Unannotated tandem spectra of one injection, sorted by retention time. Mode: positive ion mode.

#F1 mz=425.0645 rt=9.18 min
189.189 (16), 211.120 (80), 212.084 (13), 223.139 (16), 237.169 (15), 239.104 (15), 245.193 (14), 251.120 (14), 269.163 (100), 270.109 (20), 279.175 (12), 283.147 (20), 299.132 (26), 325.133 (14), 337.233 (15), 353.198 (20), 389.260 (14), 395.215 (23), 405.241 (75), 406.254 (31), 407.230 (71), 408.208 (18)

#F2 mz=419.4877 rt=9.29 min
184.059 (55), 197.084 (23), 211.088 (18), 228.997 (8), 265.136 (8), 267.105 (36), 268.081 (100), 269.125 (76), 270.092 (13), 277.099 (8), 321.038 (10), 331.174 (8), 359.207 (9), 361.067 (6), 375.181 (44), 376.200 (11), 390.295 (6), 400.270 (19), 401.266 (32), 402.329 (24), 403.208 (19), 405.069 (6)

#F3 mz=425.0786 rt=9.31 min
163.169 (16), 189.076 (27), 211.026 (17), 225.100 (29), 227.123 (17), 229.205 (31), 243.123 (16), 263.137 (18), 265.158 (61), 267.119 (29), 269.183 (22), 285.158 (15), 291.195 (16), 305.160 (16), 335.148 (26), 387.222 (27), 388.232 (17), 389.246 (21), 405.235 (100), 406.257 (92), 407.241 (92), 408.244 (28)

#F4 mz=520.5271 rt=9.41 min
184.054 (100), 185.082 (6), 502.293 (96), 503.290 (24), 504.237 (4)

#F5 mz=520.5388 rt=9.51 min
184.083 (100), 185.053 (6), 502.289 (92), 503.286 (27), 504.292 (4)

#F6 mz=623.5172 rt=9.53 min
262.272 (6), 345.083 (8), 356.108 (6), 369.112 (53), 370.080 (7), 376.083 (8), 423.169 (100), 424.160 (25), 441.192 (25), 444.152 (7), 477.238 (44), 495.237 (43), 551.149 (63), 552.167 (25), 569.132 (55), 570.207 (22), 576.082 (9), 590.344 (8), 600.803 (8), 605.300 (18), 606.227 (27), 607.179 (24)

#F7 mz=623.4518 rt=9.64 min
299.234 (10), 349.098 (89), 369.087 (9), 419.202 (41), 423.160 (27), 469.154 (38), 477.242 (18), 478.266 (12), 495.280 (20), 551.164 (17), 569.152 (13), 576.111 (31), 577.121 (11), 578.116 (13), 604.275 (27), 604.892 (15), 605.273 (18), 605.963 (13), 606.261 (29), 607.219 (9), 613.232 (12), 621.336 (100)

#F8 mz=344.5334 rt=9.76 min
102.128 (42), 120.104 (100), 187.053 (5), 245.029 (5), 282.200 (5), 300.287 (76), 301.259 (9), 321.681 (4)

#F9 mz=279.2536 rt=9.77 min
121.148 (20), 133.119 (19), 135.180 (17), 149.106 (23), 151.171 (21), 159.161 (18), 161.145 (13), 163.140 (28), 165.132 (17), 167.144 (21), 173.137 (50), 177.148 (25), 181.203 (15), 187.128 (25), 191.130 (25), 195.173 (26), 209.114 (30), 219.175 (26), 223.167 (28), 243.194 (100), 244.172 (18), 261.189 (88)

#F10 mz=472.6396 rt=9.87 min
198.138 (27), 216.150 (100), 217.141 (12), 300.244 (9), 436.363 (4), 437.415 (4), 454.358 (48), 455.392 (18)

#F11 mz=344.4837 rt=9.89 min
116.084 (10), 203.147 (10), 239.261 (12), 240.167 (22), 244.925 (100), 254.141 (11), 269.154 (18), 272.241 (10), 273.149 (11), 282.012 (10), 288.076 (10), 293.842 (12), 298.193 (11), 300.276 (53), 303.970 (16), 315.333 (10), 316.940 (11), 320.177 (15), 320.679 (11), 325.186 (34), 326.226 (24), 331.997 (13)

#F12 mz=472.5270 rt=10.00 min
165.083 (14), 177.069 (5), 198.157 (5), 216.136 (22), 252.968 (6), 271.045 (4), 277.188 (18), 278.136 (6), 315.156 (21), 316.167 (4), 359.130 (100), 360.163 (18), 427.178 (8), 436.239 (6), 453.275 (11), 454.260 (35), 455.151 (6), 455.412 (7), 456.304 (6)

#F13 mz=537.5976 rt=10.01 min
170.086 (10), 171.048 (18), 199.046 (21), 213.082 (14), 215.083 (10), 243.092 (15), 271.142 (16), 287.156 (43), 331.104 (17), 425.204 (100), 426.207 (17), 427.244 (11), 465.030 (13), 465.249 (28), 466.177 (10), 479.157 (14), 488.492 (10), 507.063 (14), 518.197 (19), 518.393 (11), 519.197 (14), 521.048 (8)

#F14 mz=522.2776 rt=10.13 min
184.074 (100), 185.009 (6), 433.243 (6), 434.353 (11), 504.291 (70), 505.241 (14)

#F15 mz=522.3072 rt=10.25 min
184.043 (31), 504.317 (100), 505.311 (32)

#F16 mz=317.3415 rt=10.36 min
216.998 (58), 226.084 (13), 236.270 (21), 252.927 (4), 257.085 (10), 274.053 (12), 297.258 (100), 299.207 (7), 300.047 (9), 306.053 (9), 314.772 (16)

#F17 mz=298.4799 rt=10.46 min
182.115 (6), 183.049 (8), 262.271 (8), 270.272 (50), 278.803 (45), 279.254 (95), 280.269 (12), 281.224 (100), 282.241 (47)

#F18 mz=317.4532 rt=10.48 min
156.093 (41), 172.988 (50), 175.053 (22), 189.206 (29), 191.836 (22), 203.053 (24), 213.178 (24), 216.945 (100), 217.922 (53), 219.022 (28), 247.117 (42), 251.897 (23), 257.225 (29), 269.995 (48), 270.157 (54), 273.007 (39), 275.132 (26), 288.088 (27), 289.284 (35), 294.085 (27), 298.292 (76), 299.142 (72)

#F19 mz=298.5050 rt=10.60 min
183.191 (12), 243.242 (6), 261.135 (13), 279.190 (100), 280.237 (18)

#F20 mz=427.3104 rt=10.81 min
253.123 (11), 255.138 (57), 256.141 (11), 265.162 (16), 267.164 (14), 283.179 (77), 284.118 (30), 285.179 (18), 301.126 (82), 302.120 (25), 309.274 (16), 339.167 (10), 340.254 (10), 355.137 (21), 379.194 (12), 389.217 (16), 390.258 (12), 407.241 (100), 408.261 (57), 409.266 (83), 410.003 (10), 410.292 (26)

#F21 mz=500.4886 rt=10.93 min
236.129 (6), 419.197 (41), 420.245 (13), 421.204 (15), 422.186 (4), 481.369 (6), 482.366 (100), 483.345 (29), 484.382 (8)

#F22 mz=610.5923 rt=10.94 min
480.303 (23), 480.483 (4), 481.331 (9), 498.361 (100), 499.332 (31), 500.413 (6), 591.225 (15), 592.304 (19), 593.341 (12), 594.278 (6)

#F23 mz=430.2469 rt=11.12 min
285.195 (12), 286.205 (6), 304.190 (6), 309.346 (9), 311.290 (100), 312.236 (29), 382.249 (5), 393.234 (5), 410.214 (32), 411.243 (27), 412.213 (10), 413.275 (12)

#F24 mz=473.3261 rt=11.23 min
318.227 (9), 377.231 (55), 378.314 (25), 381.274 (7), 395.263 (10), 410.209 (12), 411.297 (17), 412.305 (8), 413.135 (10), 426.026 (13), 427.292 (29), 428.297 (11), 437.273 (26), 445.237 (38), 446.298 (12), 453.242 (7), 453.538 (13), 454.360 (39), 455.324 (100), 455.927 (9), 456.322 (30), 457.194 (9)

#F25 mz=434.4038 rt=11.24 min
151.103 (9), 193.080 (100), 194.124 (8), 265.229 (5), 293.137 (11), 317.262 (12), 332.366 (5), 341.120 (7), 362.179 (8), 389.370 (10), 393.276 (4), 398.071 (5), 404.086 (4), 414.903 (6), 415.250 (14), 415.998 (4), 416.279 (7), 417.152 (13), 418.206 (6), 424.272 (5), 428.467 (6)

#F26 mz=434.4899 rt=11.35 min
193.101 (68), 239.938 (28), 293.144 (43), 312.286 (33), 313.369 (32), 317.172 (28), 335.198 (45), 371.155 (24), 377.233 (23), 379.202 (28), 389.252 (35), 399.225 (25), 403.196 (23), 404.264 (24), 405.233 (99), 406.216 (47), 412.335 (26), 415.343 (75), 416.302 (79), 417.299 (100), 418.107 (99), 422.834 (23)

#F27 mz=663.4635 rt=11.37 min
263.176 (82), 264.143 (12), 281.158 (11), 323.184 (16), 328.308 (32), 342.267 (16), 481.163 (22), 482.207 (17), 543.327 (100), 544.377 (41), 549.133 (12), 551.226 (23), 607.292 (66), 608.324 (27), 627.424 (13), 643.394 (18), 644.303 (17), 645.143 (21), 645.449 (11), 646.268 (26), 647.312 (17), 661.447 (12)

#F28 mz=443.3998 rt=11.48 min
247.044 (5), 261.081 (14), 283.137 (14), 299.146 (6), 301.148 (29), 302.150 (6), 311.307 (19), 315.214 (6), 317.165 (6), 337.055 (5), 355.218 (9), 395.227 (6), 396.217 (5), 397.273 (25), 398.267 (6), 407.273 (17), 408.342 (6), 423.264 (6), 424.292 (10), 425.226 (100), 426.332 (23), 441.390 (10)

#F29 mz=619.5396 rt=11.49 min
283.112 (21), 437.187 (59), 438.285 (38), 481.283 (30), 499.366 (97), 539.366 (34), 548.033 (25), 556.928 (21), 558.327 (32), 560.328 (43), 574.950 (23), 578.156 (25), 583.228 (30), 584.411 (41), 588.262 (23), 591.088 (27), 600.201 (63), 601.221 (100), 602.246 (36), 603.103 (37), 603.403 (56), 610.898 (23)

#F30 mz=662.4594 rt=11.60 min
218.046 (9), 277.222 (5), 336.156 (63), 337.155 (17), 354.145 (7), 367.259 (10), 449.202 (25), 450.273 (7), 549.251 (100), 550.247 (30), 551.212 (8), 643.328 (10), 644.401 (9)

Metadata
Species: Fungi
Acquired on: amaZon X
Preparation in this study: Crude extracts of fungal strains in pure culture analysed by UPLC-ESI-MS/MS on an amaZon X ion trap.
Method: UPLC-ESI-MS/MS, amaZon X
Setting: root endosphere isolate
Material: crude extract of pure fungal culture
Dataset: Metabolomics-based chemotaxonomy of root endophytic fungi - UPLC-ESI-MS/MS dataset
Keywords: Endophytes, Fungi
Repository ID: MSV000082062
